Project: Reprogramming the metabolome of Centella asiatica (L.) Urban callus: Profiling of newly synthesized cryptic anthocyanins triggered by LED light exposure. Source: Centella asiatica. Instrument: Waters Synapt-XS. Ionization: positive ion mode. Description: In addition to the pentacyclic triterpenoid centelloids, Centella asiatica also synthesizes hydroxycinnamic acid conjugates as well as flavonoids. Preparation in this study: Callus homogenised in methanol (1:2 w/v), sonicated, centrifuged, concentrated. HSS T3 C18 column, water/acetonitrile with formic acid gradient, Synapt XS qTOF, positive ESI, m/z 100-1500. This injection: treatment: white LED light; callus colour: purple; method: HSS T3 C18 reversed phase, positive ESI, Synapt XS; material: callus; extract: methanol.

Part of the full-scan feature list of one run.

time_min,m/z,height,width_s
8.06,199.110,2.0e2,3
8.07,467.158,5.3e2,1
8.07,179.083,2.6e2,2
8.08,404.192,3.1e2,3
8.09,194.135,2.2e2,5
8.09,366.316,2.0e2,2
8.09,448.180,2.9e2,2
8.10,224.148,3.8e2,9
8.10,199.197,1.8e2,2
8.10,354.311,1.8e2,2
8.11,463.199,2.1e2,2
8.12,430.190,2.8e2,1
8.12,430.166,2.0e2,1
8.12,516.259,4.9e2,2
8.12,447.176,2.3e2,1
8.13,426.242,5.6e2,3
8.13,280.128,3.2e2,2
8.13,539.292,3.2e2,2
8.13,191.009,2.7e2,16
8.14,535.156,5.0e2,4
8.14,158.974,2.1e2,8
8.14,262.131,3.0e2,2
8.15,448.235,2.4e2,2
8.15,174.142,2.3e2,11
8.16,354.311,2.0e2,2
8.16,186.071,4.1e2,3
8.16,190.106,3.9e2,2
8.16,459.169,2.9e2,2
8.16,178.075,2.4e2,1
8.16,194.131,2.3e2,4
8.16,451.161,3.3e2,1
8.16,426.244,2.9e2,3
8.16,204.086,2.9e2,2
8.17,382.203,2.5e2,2
8.18,451.156,2.6e2,2
8.18,387.162,4.0e2,2
8.18,194.131,2.3e2,4
8.19,447.211,2.7e2,2
8.19,227.106,2.5e2,2
8.19,249.081,1.8e2,2
